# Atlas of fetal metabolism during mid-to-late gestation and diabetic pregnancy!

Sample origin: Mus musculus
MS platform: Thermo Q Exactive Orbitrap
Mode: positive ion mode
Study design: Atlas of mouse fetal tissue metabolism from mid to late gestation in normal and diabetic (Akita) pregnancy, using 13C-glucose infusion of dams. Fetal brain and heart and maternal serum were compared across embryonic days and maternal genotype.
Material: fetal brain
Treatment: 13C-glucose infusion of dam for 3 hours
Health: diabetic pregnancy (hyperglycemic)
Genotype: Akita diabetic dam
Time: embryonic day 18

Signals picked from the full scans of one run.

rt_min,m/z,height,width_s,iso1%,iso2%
2.34,579.3678,3.7e4,23,-,-
2.34,206.0844,2.7e4,42,-,-
2.34,203.1275,2.6e4,42,-,-
2.34,296.0983,2.3e4,26,-,-
2.34,141.1133,2.2e4,81,-,-
2.34,482.4041,2.0e4,16,-,-
2.34,202.0528,1.8e4,23,-,-
2.39,282.3313,1.0e5,29,-,-
2.39,190.0496,8.1e4,45,-,-
2.39,86.0605,7.8e4,71,-,-
2.39,509.1836,7.3e4,33,30,-
2.39,277.1180,4.5e4,39,-,-
2.44,141.1021,3.7e4,26,-,-
2.44,155.0813,3.7e4,39,-,-
2.44,208.1904,2.9e4,204,-,-
2.44,143.0814,2.5e4,147,-,-
2.44,247.1073,2.2e4,39,-,-
2.44,214.2526,1.8e4,29,-,-
2.50,127.0502,7.7e4,33,-,-
2.50,192.1280,5.6e4,39,-,-
2.50,476.1666,4.0e4,33,-,-
2.50,207.1238,3.3e4,135,-,-
2.50,332.3305,2.8e4,36,-,-
2.50,199.1075,2.3e4,45,-,-
2.50,251.0541,1.9e4,77,-,-
2.55,150.0582,8.6e4,33,-,-
2.55,243.0970,5.7e4,29,-,-
2.55,161.0919,5.2e4,39,-,-
2.55,282.2226,5.1e4,36,-,-
2.55,124.0525,3.7e4,19,-,-
2.55,404.3262,3.7e4,13,-,-
2.55,203.1834,3.1e4,42,-,-
2.55,136.0392,2.4e4,23,-,-
2.55,175.0476,2.2e4,26,-,-
2.55,239.1055,2.0e4,26,-,-
2.61,160.0966,1.5e5,52,-,-
2.61,144.9820,1.4e5,122,-,-
2.61,304.2992,7.5e4,42,18,-
2.61,123.0190,6.5e4,19,-,-
2.61,102.0553,4.9e4,42,-,-
2.61,123.0702,4.4e4,23,-,-
2.61,124.0969,2.4e4,55,-,-
2.61,284.1962,1.6e4,39,-,-
2.61,223.1173,1.5e4,23,-,-
2.66,234.1332,1.5e5,59,13,-
2.66,144.0654,8.0e4,58,-,-
2.66,154.0496,7.8e4,29,-,-
2.66,120.0656,7.4e4,135,-,-
2.66,146.9801,7.1e4,100,-,-
2.66,247.1729,5.1e4,48,-,-
2.66,122.0812,4.8e4,151,-,-
2.66,261.1204,4.2e4,198,-,-
2.66,170.0923,3.1e4,39,-,-
2.66,154.0973,1.9e4,32,-,-
2.66,434.3342,1.6e4,68,-,-
2.66,153.0454,1.5e4,19,-,-
2.72,176.0374,1.6e5,39,-,-
2.72,212.1288,1.0e5,39,-,-
2.72,262.0236,6.7e4,42,-,-
2.72,233.1496,3.3e4,59,-,-
2.72,266.1382,2.1e4,48,-,-
2.72,128.9535,2.1e4,81,-,-
2.72,233.0919,1.9e4,39,-,-
2.72,171.0533,1.5e4,93,-,-
2.72,104.0825,1.4e4,39,-,-
2.72,281.1491,1.3e4,26,-,-
2.72,256.1155,1.3e4,19,-,-
2.72,160.0426,1.3e4,36,-,-
2.77,116.0708,1.2e5,48,-,-
2.77,147.0763,5.8e4,32,-,-
2.77,145.0970,2.1e4,52,-,-
2.83,309.3257,1.3e5,55,25,-
2.83,244.1539,3.8e4,58,-,-
2.83,380.0862,3.3e4,55,-,-
2.83,461.1803,1.8e4,16,-,-
2.88,271.0741,7.6e4,42,-,-
2.88,115.0504,4.2e4,29,-,-
2.88,279.1336,1.5e4,26,-,-
2.88,269.1492,1.5e4,39,-,-
2.88,244.9971,1.5e4,23,-,-
2.93,212.1058,6.8e4,36,-,-
2.93,148.1330,4.4e4,32,-,-
2.93,297.1439,2.7e4,71,-,-
2.93,212.1094,2.5e4,19,-,-
2.93,232.0611,2.2e4,51,-,-
2.93,109.0320,2.0e4,20,-,-
2.93,145.9803,1.8e4,29,-,-
2.93,252.0481,1.6e4,71,-,-
2.93,146.0731,1.5e4,26,-,-
2.93,178.0353,1.3e4,39,-,-
2.93,243.1370,1.3e4,16,-,-
2.93,130.0499,1.3e4,22,-,-
2.98,286.1027,1.1e5,32,13,-
2.98,212.1263,8.5e4,16,-,-
2.98,236.1675,7.5e4,45,-,-
2.98,189.1232,6.4e4,58,-,-
2.98,142.0861,4.6e4,154,-,-
2.98,282.3269,4.3e4,16,-,-
2.98,154.0608,3.5e4,45,-,-
2.98,259.1647,3.5e4,58,-,-
2.98,117.0548,1.6e4,23,-,-
2.98,118.1228,1.6e4,29,-,-
2.98,247.1285,1.5e4,55,-,-
3.04,168.0654,2.0e5,29,9,-
3.04,212.0600,1.0e5,23,-,-
3.04,282.2258,4.5e4,13,-,-
3.04,150.0548,3.9e4,26,-,-
3.04,181.0527,1.7e4,29,-,-
3.04,186.0759,1.4e4,23,-,-
3.04,104.0593,1.4e4,22,-,-
3.04,171.0883,1.4e4,26,-,-
3.04,129.0658,1.1e4,20,-,-
3.09,281.2945,1.0e5,48,16,-
3.09,169.0606,7.3e4,48,-,-
3.09,240.1016,3.4e4,39,-,-
3.09,462.1509,3.1e4,19,-,-
3.09,305.0849,2.1e4,38,-,-
3.09,232.1445,1.8e4,19,-,-
3.09,180.0871,1.8e4,58,-,-
3.14,312.1295,1.2e5,38,-,-
3.14,212.0865,8.1e4,74,-,-
3.14,269.1603,2.3e4,45,-,-
3.14,232.1420,2.0e4,35,-,-
3.14,259.2820,1.6e4,16,-,-
3.14,170.0810,1.6e4,74,-,-
3.14,219.0183,1.4e4,35,-,-
3.20,206.0809,2.0e5,32,10,-
3.20,151.0613,1.5e5,42,8,-
3.20,164.0374,7.4e4,42,-,-
3.20,223.1076,4.3e4,35,-,-
3.20,260.1601,3.9e4,55,-,-
3.20,168.1017,3.0e4,39,-,-
3.20,229.0816,2.2e4,29,-,-
3.20,90.0553,1.8e4,61,-,-
3.20,113.0711,1.8e4,42,-,-
3.20,261.1440,1.7e4,58,-,-
3.20,248.1125,1.4e4,29,-,-
3.26,219.1336,6.9e4,48,-,-
3.26,254.1016,4.9e4,48,-,-
3.26,206.0479,4.4e4,87,-,-
3.26,232.1172,2.7e4,83,-,-
3.26,377.1447,2.2e4,39,-,-
3.26,173.0806,1.7e4,74,-,-
3.26,232.1929,1.7e4,35,-,-
3.26,316.1497,1.7e4,58,-,-
3.26,237.1232,1.6e4,35,-,-
3.26,282.2212,1.5e4,19,-,-
3.26,231.1157,1.4e4,48,-,-
3.26,150.1204,1.2e4,70,-,-
3.26,167.0815,1.0e4,26,-,-
3.31,224.0913,5.7e4,48,-,-
3.31,113.0347,5.0e4,42,-,-
3.31,165.0861,3.7e4,45,-,-
3.31,257.1683,1.7e4,115,-,-
3.31,405.1984,1.4e4,61,-,-
3.31,268.1525,1.2e4,19,-,-
3.36,150.1123,6.6e4,45,-,-
3.36,225.0900,2.0e4,32,-,-
3.36,191.1025,1.8e4,29,-,-
3.36,260.0713,1.5e4,29,-,-
3.36,225.1344,1.5e4,45,-,-
3.36,136.0755,1.3e4,32,-,-
3.42,220.1088,1.7e5,48,-,-
3.42,220.0998,5.6e4,41,-,-
3.42,220.1640,4.5e4,35,-,-
3.42,212.1153,2.3e4,32,-,-
3.42,242.0605,2.3e4,22,-,-
3.42,434.0377,1.9e4,87,-,-
3.42,223.0959,1.9e4,106,-,-
3.42,277.1832,1.7e4,29,-,-
3.42,159.0763,1.2e4,51,-,-
3.42,278.2106,1.1e4,26,-,-
3.47,246.1139,1.8e5,41,-,-
3.47,453.1867,1.4e5,38,17,-
3.47,217.1182,7.7e4,58,-,-
3.47,390.2226,7.1e4,51,-,-
3.47,220.1601,6.6e4,32,-,-
3.47,220.0709,6.5e4,25,-,-
3.47,220.1389,5.5e4,29,-,-
3.47,264.0813,5.5e4,35,-,-
3.47,479.1911,5.3e4,45,-,-
3.47,228.2684,5.1e4,45,-,-
3.47,245.1178,4.5e4,45,-,-
3.47,257.1124,4.4e4,41,-,-
3.47,480.2305,2.6e4,32,-,-
3.47,269.1003,2.3e4,35,-,-
3.47,261.0281,2.2e4,42,-,-
3.47,354.2842,2.1e4,112,-,-
3.47,189.1484,2.1e4,125,-,-
3.47,241.9995,2.0e4,29,-,-
3.47,273.1439,1.9e4,42,-,-
3.47,391.9597,1.8e4,55,-,-
3.47,277.1986,1.8e4,115,-,-
3.47,225.1228,1.7e4,96,-,-
3.47,151.0864,1.5e4,67,-,-
3.47,412.2041,1.3e4,19,-,-
3.47,280.0897,1.3e4,16,-,-
3.47,122.0601,1.3e4,41,-,-
3.47,99.0556,1.2e4,35,-,-
3.47,192.1666,1.1e4,22,-,-
